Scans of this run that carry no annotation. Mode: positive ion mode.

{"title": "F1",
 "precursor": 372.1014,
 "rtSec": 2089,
 "mz": [73.047, 74.045, 133.012, 152.053, 204.054, 208.030, 251.956, 251.970, 266.995, 267.998, 268.019, 269.977, 356.069],
 "rel": [15, 3, 8, 12, 5, 10, 39, 5, 5, 100, 11, 22, 53]}

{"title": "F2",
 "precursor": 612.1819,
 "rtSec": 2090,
 "mz": [73.049, 221.079, 223.081, 266.996, 267.997, 268.995, 281.051, 283.046, 355.068, 356.065, 357.072, 402.990, 417.035, 612.176],
 "rel": [17, 15, 15, 55, 33, 40, 24, 35, 85, 24, 100, 57, 21, 73]}

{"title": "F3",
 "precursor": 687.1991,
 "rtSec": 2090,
 "mz": [147.067, 222.085, 267.003, 341.008, 342.027, 343.016, 344.019, 355.072, 403.978, 430.085, 430.102, 431.088, 432.077, 687.209],
 "rel": [16, 15, 15, 16, 33, 29, 19, 15, 23, 36, 16, 37, 31, 100]}

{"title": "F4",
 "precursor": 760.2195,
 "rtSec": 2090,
 "mz": [147.064, 281.049, 282.050, 283.057, 341.003, 342.027, 355.066, 357.059, 400.978, 429.090, 430.097, 431.081, 505.103, 760.209],
 "rel": [17, 39, 25, 16, 18, 15, 14, 8, 8, 14, 17, 11, 28, 100]}

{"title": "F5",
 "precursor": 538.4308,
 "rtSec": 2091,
 "mz": [147.064, 148.071, 149.062, 221.081, 281.051, 282.052, 282.282, 283.051, 283.264, 326.957, 328.954, 417.029, 505.108, 521.402],
 "rel": [11, 8, 5, 8, 23, 18, 5, 25, 100, 5, 12, 6, 11, 17]}

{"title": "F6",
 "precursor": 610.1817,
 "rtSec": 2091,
 "mz": [73.048, 147.065, 221.082, 265.022, 267.000, 281.051, 326.966, 339.049, 341.017, 355.068, 400.985, 415.039, 489.059, 610.173],
 "rel": [7, 13, 24, 11, 59, 31, 16, 12, 7, 100, 28, 6, 9, 69]}

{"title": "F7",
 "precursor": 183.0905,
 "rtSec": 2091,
 "mz": [56.945, 72.938, 77.039, 80.975, 96.941, 98.984, 105.032, 113.965, 115.058, 140.051, 141.057, 142.067, 168.063, 183.090],
 "rel": [8, 5, 9, 13, 5, 12, 8, 4, 31, 9, 21, 6, 18, 100]}

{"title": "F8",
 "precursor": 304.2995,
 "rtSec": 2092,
 "mz": [58.068, 91.053, 113.067, 212.234, 304.299],
 "rel": [16, 73, 8, 47, 100]}

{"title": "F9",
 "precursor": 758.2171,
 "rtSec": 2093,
 "mz": [147.062, 149.046, 207.030, 221.079, 281.051, 324.974, 326.974, 341.015, 355.066, 429.075, 429.095, 475.012, 503.117, 758.226],
 "rel": [21, 13, 15, 19, 100, 12, 27, 39, 28, 27, 28, 14, 31, 87]}

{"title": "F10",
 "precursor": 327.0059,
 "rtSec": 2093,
 "mz": [51.030, 77.041, 80.975, 98.984, 137.026, 152.064, 153.068, 168.055, 174.995, 215.024, 227.095, 229.096, 233.033, 251.052],
 "rel": [5, 17, 14, 100, 6, 34, 18, 16, 7, 48, 5, 12, 24, 45]}

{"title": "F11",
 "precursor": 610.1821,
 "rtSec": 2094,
 "mz": [73.050, 147.069, 207.037, 221.082, 250.965, 266.999, 281.048, 326.963, 355.068, 371.106, 384.954, 400.987, 415.041, 610.179],
 "rel": [6, 6, 3, 20, 4, 51, 24, 6, 100, 8, 5, 17, 5, 61]}

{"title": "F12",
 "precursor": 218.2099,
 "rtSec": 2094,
 "mz": [55.056, 68.049, 70.068, 84.081, 84.091, 110.099, 128.106, 135.921, 152.111, 156.101, 172.097, 182.113, 200.129, 218.211],
 "rel": [5, 2, 3, 21, 4, 2, 12, 2, 7, 18, 3, 10, 100, 7]}

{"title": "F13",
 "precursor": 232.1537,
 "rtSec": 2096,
 "mz": [128.075, 142.084, 214.109, 214.134],
 "rel": [39, 10, 100, 63]}

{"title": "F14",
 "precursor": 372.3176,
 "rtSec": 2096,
 "mz": [73.050, 74.046, 129.059, 166.080, 251.962, 267.002, 267.991, 268.004, 282.043, 356.069],
 "rel": [10, 31, 4, 10, 34, 100, 90, 84, 7, 67]}

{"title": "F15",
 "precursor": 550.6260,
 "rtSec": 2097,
 "mz": [298.357],
 "rel": [100]}

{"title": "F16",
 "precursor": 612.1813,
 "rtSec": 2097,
 "mz": [73.046, 147.064, 223.079, 267.003, 268.993, 281.046, 282.050, 355.073, 356.078, 357.069, 401.996, 402.982, 417.023, 612.188],
 "rel": [16, 12, 14, 29, 26, 20, 13, 46, 23, 50, 15, 21, 22, 100]}

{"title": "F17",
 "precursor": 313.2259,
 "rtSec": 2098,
 "mz": [72.082, 80.945, 91.052],
 "rel": [11, 18, 100]}

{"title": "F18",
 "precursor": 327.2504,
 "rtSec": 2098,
 "mz": [77.038, 80.949, 80.981, 98.985, 139.054, 152.062, 152.069, 153.069, 174.986, 215.025, 228.087, 233.034, 251.045, 327.247],
 "rel": [5, 13, 8, 100, 10, 43, 7, 7, 19, 72, 26, 26, 44, 78]}

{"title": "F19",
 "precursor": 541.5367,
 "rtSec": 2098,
 "mz": [88.076, 102.090, 256.225, 256.262, 257.265, 274.279, 283.262, 284.254, 284.270, 284.297, 285.296, 311.298, 312.297, 541.533],
 "rel": [1, 1, 1, 11, 10, 1, 5, 1, 6, 6, 6, 9, 13, 100]}

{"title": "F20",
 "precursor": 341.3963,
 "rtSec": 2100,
 "mz": [65.041, 70.065, 91.057, 152.060, 165.066, 167.083, 181.066, 215.024, 229.032, 265.060],
 "rel": [14, 10, 11, 100, 34, 15, 23, 17, 72, 19]}

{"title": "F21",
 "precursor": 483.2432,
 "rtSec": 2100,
 "mz": [69.044],
 "rel": [100]}

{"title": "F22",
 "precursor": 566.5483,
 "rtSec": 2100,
 "mz": [255.226, 255.240, 256.260, 283.269, 284.283, 284.304, 309.279, 309.307, 566.556],
 "rel": [4, 2, 2, 17, 12, 20, 18, 6, 100]}

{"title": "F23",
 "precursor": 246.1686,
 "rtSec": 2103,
 "mz": [68.055, 70.068, 84.082, 88.078, 98.099, 121.059, 156.104, 201.040, 201.053, 228.113, 228.126, 228.235],
 "rel": [15, 70, 49, 41, 17, 39, 72, 56, 100, 100, 60, 13]}

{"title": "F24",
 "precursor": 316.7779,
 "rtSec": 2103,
 "mz": [70.071, 80.950, 82.943, 82.952, 121.098, 174.010],
 "rel": [29, 31, 21, 83, 100, 60]}

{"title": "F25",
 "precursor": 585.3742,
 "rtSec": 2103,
 "mz": [312.305, 568.467, 585.367],
 "rel": [28, 24, 100]}

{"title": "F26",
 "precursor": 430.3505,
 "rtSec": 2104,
 "mz": [163.148, 304.314, 304.331, 311.288, 322.325, 338.335, 339.317, 339.343],
 "rel": [7, 9, 3, 3, 12, 37, 6, 100]}

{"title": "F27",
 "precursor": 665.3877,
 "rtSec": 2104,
 "mz": [283.270, 533.416],
 "rel": [73, 100]}

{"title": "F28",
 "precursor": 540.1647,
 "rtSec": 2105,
 "mz": [88.075, 256.262, 283.240, 283.266, 283.282, 284.293, 285.047, 302.312, 311.271, 311.286, 311.300, 507.094, 507.117, 540.159],
 "rel": [6, 100, 6, 59, 11, 80, 11, 8, 5, 30, 53, 10, 7, 16]}

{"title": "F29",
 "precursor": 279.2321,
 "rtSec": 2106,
 "mz": [65.041, 77.039, 93.032, 121.027, 149.024, 170.028, 173.049, 183.037, 201.047],
 "rel": [5, 4, 4, 9, 100, 2, 5, 4, 46]}

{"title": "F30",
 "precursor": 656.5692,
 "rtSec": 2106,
 "mz": [100.080, 269.244, 356.298, 383.271, 399.354, 400.357, 400.381, 509.454, 523.462, 595.536, 638.586, 638.629],
 "rel": [10, 17, 13, 7, 100, 62, 34, 30, 31, 16, 51, 66]}

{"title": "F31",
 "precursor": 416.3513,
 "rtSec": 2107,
 "mz": [91.054, 119.085, 119.095, 120.079, 120.093, 147.084, 163.111, 175.011, 210.184, 210.192, 219.168, 287.204, 304.230, 360.303],
 "rel": [23, 33, 10, 16, 26, 46, 27, 25, 7, 48, 7, 100, 74, 36]}

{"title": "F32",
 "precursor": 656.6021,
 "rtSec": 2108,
 "mz": [399.352, 400.369, 638.579, 638.604],
 "rel": [30, 100, 25, 25]}

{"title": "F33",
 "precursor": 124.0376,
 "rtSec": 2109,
 "mz": [50.023, 51.027, 68.054, 76.017, 78.032, 80.051, 83.055, 107.059, 107.066],
 "rel": [20, 40, 46, 12, 37, 100, 51, 14, 29]}

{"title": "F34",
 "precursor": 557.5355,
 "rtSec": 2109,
 "mz": [284.254, 311.296, 311.309, 312.284, 312.302],
 "rel": [35, 48, 9, 27, 100]}

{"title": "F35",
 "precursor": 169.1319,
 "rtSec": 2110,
 "mz": [65.043, 115.053, 140.054],
 "rel": [4, 100, 20]}

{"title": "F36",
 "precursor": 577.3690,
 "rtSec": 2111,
 "mz": [447.331, 577.367],
 "rel": [17, 100]}

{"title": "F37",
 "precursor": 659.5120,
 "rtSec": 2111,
 "mz": [177.105, 336.201, 659.505],
 "rel": [4, 100, 53]}

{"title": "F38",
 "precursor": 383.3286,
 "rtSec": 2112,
 "mz": [91.047],
 "rel": [100]}

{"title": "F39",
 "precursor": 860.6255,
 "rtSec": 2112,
 "mz": [80.951, 283.267, 860.626],
 "rel": [3, 19, 100]}

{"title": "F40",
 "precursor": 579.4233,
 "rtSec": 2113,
 "mz": [80.950, 85.102, 89.062, 133.085, 177.110, 289.932, 347.900],
 "rel": [34, 9, 53, 33, 100, 96, 53]}

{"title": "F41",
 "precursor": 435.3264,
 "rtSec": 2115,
 "mz": [389.324, 435.325],
 "rel": [70, 100]}

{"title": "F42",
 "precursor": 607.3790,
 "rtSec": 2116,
 "mz": [461.305, 477.325, 551.334, 605.444, 607.378],
 "rel": [5, 14, 8, 8, 100]}

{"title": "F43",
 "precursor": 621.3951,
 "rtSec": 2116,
 "mz": [447.318, 621.395],
 "rel": [5, 100]}

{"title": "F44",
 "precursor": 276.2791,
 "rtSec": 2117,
 "mz": [131.087, 276.277],
 "rel": [4, 100]}

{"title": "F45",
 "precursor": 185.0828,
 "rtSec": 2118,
 "mz": [57.936, 58.945, 70.063, 84.075, 84.947, 98.960, 102.933, 114.955, 115.963, 126.965, 130.946, 170.069],
 "rel": [100, 48, 8, 7, 14, 74, 10, 20, 5, 14, 18, 6]}

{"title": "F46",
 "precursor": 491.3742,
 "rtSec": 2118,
 "mz": [95.087, 111.042, 133.098, 491.375],
 "rel": [4, 9, 15, 100]}

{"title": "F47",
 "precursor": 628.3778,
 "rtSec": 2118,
 "mz": [136.031, 136.039, 177.117, 198.858, 281.053, 355.059, 371.097, 404.121, 415.251, 516.226, 583.583],
 "rel": [4, 8, 18, 5, 17, 57, 19, 100, 20, 23, 32]}

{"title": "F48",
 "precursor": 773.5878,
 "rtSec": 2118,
 "mz": [59.050, 221.073, 221.084, 222.077, 254.815, 282.062, 283.260, 284.252, 284.269, 773.585],
 "rel": [9, 13, 9, 39, 10, 5, 86, 21, 36, 100]}

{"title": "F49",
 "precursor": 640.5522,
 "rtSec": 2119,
 "mz": [88.077, 133.094, 256.249, 256.261, 256.275, 274.271, 274.285, 282.256, 283.265, 372.269, 622.588, 640.557],
 "rel": [1, 1, 3, 16, 3, 1, 1, 1, 3, 5, 3, 100]}

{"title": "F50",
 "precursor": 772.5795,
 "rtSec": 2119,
 "mz": [221.086, 283.265, 369.129, 425.337, 755.548, 772.587],
 "rel": [6, 28, 4, 3, 6, 100]}

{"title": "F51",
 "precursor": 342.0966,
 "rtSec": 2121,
 "mz": [55.060, 57.039, 57.076, 71.088, 80.949, 86.096, 133.094, 153.065, 165.071, 166.074, 201.041, 229.042, 229.092, 342.098],
 "rel": [15, 4, 11, 8, 29, 2, 6, 6, 6, 16, 7, 11, 17, 100]}

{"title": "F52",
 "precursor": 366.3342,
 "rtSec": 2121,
 "mz": [55.059, 83.051, 142.116, 164.921, 279.091],
 "rel": [5, 18, 8, 26, 100]}

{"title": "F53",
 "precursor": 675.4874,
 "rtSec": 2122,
 "mz": [384.204, 402.228, 484.360, 640.433, 640.471, 675.495],
 "rel": [67, 12, 26, 23, 38, 100]}

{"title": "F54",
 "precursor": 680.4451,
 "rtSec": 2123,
 "mz": [492.335, 551.329, 607.382, 663.420, 663.461, 663.489, 680.443],
 "rel": [5, 1, 13, 3, 2, 6, 100]}

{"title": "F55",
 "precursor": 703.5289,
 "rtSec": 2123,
 "mz": [703.430, 703.462, 703.500, 703.521, 703.560, 703.603],
 "rel": [13, 6, 17, 22, 100, 3]}

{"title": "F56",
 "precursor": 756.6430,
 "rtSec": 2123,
 "mz": [483.344, 747.645, 756.639],
 "rel": [6, 8, 100]}

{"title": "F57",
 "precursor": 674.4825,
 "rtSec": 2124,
 "mz": [137.065, 213.112, 227.118, 383.208, 401.201, 401.221, 483.370, 560.477, 639.435],
 "rel": [11, 18, 12, 14, 8, 8, 13, 10, 100]}

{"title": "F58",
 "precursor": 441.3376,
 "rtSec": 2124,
 "mz": [67.058, 101.039, 157.068, 423.356, 441.336],
 "rel": [5, 13, 48, 26, 100]}

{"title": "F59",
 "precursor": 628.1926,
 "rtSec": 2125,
 "mz": [73.047, 191.004, 207.033, 223.061, 265.011, 266.997, 281.053, 297.091, 341.019, 355.071, 371.096, 429.079, 429.098, 445.117],
 "rel": [4, 4, 34, 29, 5, 61, 46, 8, 48, 100, 94, 10, 8, 17]}

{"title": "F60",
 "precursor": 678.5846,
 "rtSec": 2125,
 "mz": [70.067, 115.088, 133.096, 360.318, 377.316, 378.314, 378.330, 396.341, 414.347, 660.585, 678.587],
 "rel": [2, 8, 1, 1, 12, 7, 6, 6, 4, 4, 100]}

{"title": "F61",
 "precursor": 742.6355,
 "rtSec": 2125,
 "mz": [157.067, 267.269, 341.301, 385.308, 440.340, 440.370, 441.336, 607.560, 608.575, 707.564, 707.596, 725.573, 725.604, 742.644],
 "rel": [10, 7, 11, 7, 12, 6, 100, 26, 5, 40, 83, 3, 7, 9]}

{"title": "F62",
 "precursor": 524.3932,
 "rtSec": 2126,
 "mz": [75.043, 81.071],
 "rel": [48, 100]}

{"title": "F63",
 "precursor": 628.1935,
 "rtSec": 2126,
 "mz": [73.049, 207.030, 223.064, 250.967, 267.000, 281.048, 281.063, 324.986, 341.020, 355.070, 371.105, 429.081, 429.099, 445.115],
 "rel": [8, 33, 27, 12, 56, 25, 9, 6, 36, 100, 59, 9, 17, 11]}

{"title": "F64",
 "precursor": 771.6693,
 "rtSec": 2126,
 "mz": [708.604, 771.673],
 "rel": [11, 100]}

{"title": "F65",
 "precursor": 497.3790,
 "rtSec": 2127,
 "mz": [57.073, 109.102, 497.381],
 "rel": [23, 16, 100]}

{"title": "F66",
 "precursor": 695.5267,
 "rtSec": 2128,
 "mz": [413.272, 413.295, 439.298, 621.366, 695.535],
 "rel": [15, 2, 16, 8, 100]}

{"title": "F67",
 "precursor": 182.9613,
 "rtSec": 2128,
 "mz": [55.058, 56.944, 67.940, 77.041, 80.974, 96.937, 98.985, 115.053, 140.044, 140.058, 168.063],
 "rel": [6, 7, 16, 17, 51, 11, 78, 100, 14, 27, 40]}

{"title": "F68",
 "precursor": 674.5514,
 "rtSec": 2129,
 "mz": [137.073, 401.217],
 "rel": [100, 19]}

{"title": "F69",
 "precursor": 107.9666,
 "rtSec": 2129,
 "mz": [50.018, 51.028, 52.034, 53.007, 54.037, 65.040, 66.047, 67.047, 78.036, 79.053, 80.047, 92.051, 93.053, 106.066],
 "rel": [13, 16, 7, 7, 11, 49, 22, 29, 30, 20, 11, 31, 100, 31]}

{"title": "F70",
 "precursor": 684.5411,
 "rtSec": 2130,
 "mz": [207.032, 221.073, 221.091, 266.997, 281.047, 341.019, 355.065, 400.960, 400.984, 425.341, 429.082, 429.103, 666.650, 684.543],
 "rel": [21, 12, 11, 36, 20, 100, 36, 9, 10, 28, 67, 26, 9, 12]}

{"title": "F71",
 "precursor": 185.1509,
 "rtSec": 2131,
 "mz": [57.937, 58.945, 70.069, 84.948, 85.942, 98.962, 99.968, 114.958, 115.969, 116.974, 126.963, 126.977, 143.957, 168.080],
 "rel": [83, 44, 11, 11, 8, 100, 32, 33, 6, 6, 9, 4, 8, 9]}

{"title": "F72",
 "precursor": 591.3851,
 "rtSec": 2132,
 "mz": [591.376, 591.412, 591.449, 591.464, 591.520],
 "rel": [100, 8, 5, 16, 11]}

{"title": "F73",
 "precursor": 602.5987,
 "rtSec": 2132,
 "mz": [174.007, 196.869, 308.299, 321.331],
 "rel": [11, 57, 100, 73]}

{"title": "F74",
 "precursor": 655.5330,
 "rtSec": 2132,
 "mz": [356.327, 399.352, 655.527],
 "rel": [10, 17, 100]}

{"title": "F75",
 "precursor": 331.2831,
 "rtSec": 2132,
 "mz": [70.071, 98.987],
 "rel": [8, 100]}

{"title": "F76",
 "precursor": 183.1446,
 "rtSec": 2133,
 "mz": [56.946, 72.082, 77.045, 89.036, 98.984, 98.991, 115.044, 115.054, 140.043, 140.060, 141.059, 165.100, 167.062, 168.068],
 "rel": [13, 20, 21, 22, 41, 17, 25, 100, 14, 14, 14, 30, 15, 91]}

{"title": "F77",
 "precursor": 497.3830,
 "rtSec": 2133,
 "mz": [57.072, 99.118],
 "rel": [100, 14]}

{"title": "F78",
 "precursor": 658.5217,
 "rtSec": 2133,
 "mz": [497.352, 497.386],
 "rel": [17, 100]}

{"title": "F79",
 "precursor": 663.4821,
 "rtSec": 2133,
 "mz": [327.076, 327.095, 383.147, 439.197, 495.231, 495.277, 497.389, 551.340, 607.372, 607.392, 663.476],
 "rel": [5, 7, 2, 20, 8, 40, 4, 11, 16, 18, 100]}

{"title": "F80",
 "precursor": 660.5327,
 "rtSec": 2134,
 "mz": [57.073, 140.910, 341.300, 497.383, 498.373, 498.400, 499.390, 660.525],
 "rel": [4, 33, 21, 100, 38, 63, 63, 14]}

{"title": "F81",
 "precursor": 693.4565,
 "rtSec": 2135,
 "mz": [505.346, 693.464],
 "rel": [10, 100]}

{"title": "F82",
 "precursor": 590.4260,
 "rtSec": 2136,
 "mz": [80.948, 85.105, 185.078, 309.335, 385.360, 573.401, 590.425],
 "rel": [16, 8, 36, 93, 17, 85, 100]}

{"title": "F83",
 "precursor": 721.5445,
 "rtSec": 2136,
 "mz": [284.810, 419.291, 439.290, 663.433, 663.469, 663.507, 721.550],
 "rel": [3, 4, 7, 7, 28, 20, 100]}

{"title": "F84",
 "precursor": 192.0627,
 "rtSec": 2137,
 "mz": [65.045, 91.051, 91.056, 119.052, 148.021, 149.030, 150.039, 162.038, 162.048, 163.043],
 "rel": [44, 39, 13, 45, 74, 50, 100, 52, 52, 26]}

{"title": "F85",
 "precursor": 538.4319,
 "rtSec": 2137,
 "mz": [147.067, 265.011, 267.014, 281.050, 282.052, 283.054, 283.271, 326.968, 327.965, 328.943, 342.023, 417.039, 505.116, 521.156],
 "rel": [45, 30, 11, 90, 55, 100, 16, 30, 13, 21, 13, 60, 50, 11]}

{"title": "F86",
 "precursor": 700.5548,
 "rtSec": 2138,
 "mz": [133.087, 427.335, 683.519, 683.545],
 "rel": [10, 35, 100, 44]}

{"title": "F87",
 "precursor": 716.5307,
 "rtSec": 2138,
 "mz": [528.328],
 "rel": [100]}

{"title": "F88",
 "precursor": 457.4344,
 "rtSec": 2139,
 "mz": [81.066, 349.342, 366.356, 366.377],
 "rel": [9, 4, 48, 100]}

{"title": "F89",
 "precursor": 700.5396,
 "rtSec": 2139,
 "mz": [133.084, 427.302, 537.497, 683.513, 683.529, 683.548],
 "rel": [41, 24, 55, 92, 46, 100]}

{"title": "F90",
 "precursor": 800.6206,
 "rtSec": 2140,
 "mz": [258.822, 291.930, 311.275, 747.572, 800.619],
 "rel": [2, 9, 5, 11, 100]}

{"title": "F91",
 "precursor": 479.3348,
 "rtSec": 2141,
 "mz": [93.072, 249.145, 249.162, 250.181, 263.160, 278.200, 307.186, 479.338],
 "rel": [7, 24, 11, 4, 4, 11, 100, 53]}

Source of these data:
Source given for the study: vinegar
Acquired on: Agilent 5977B,  TripleTOF5600
Material: commercial vinegar
Data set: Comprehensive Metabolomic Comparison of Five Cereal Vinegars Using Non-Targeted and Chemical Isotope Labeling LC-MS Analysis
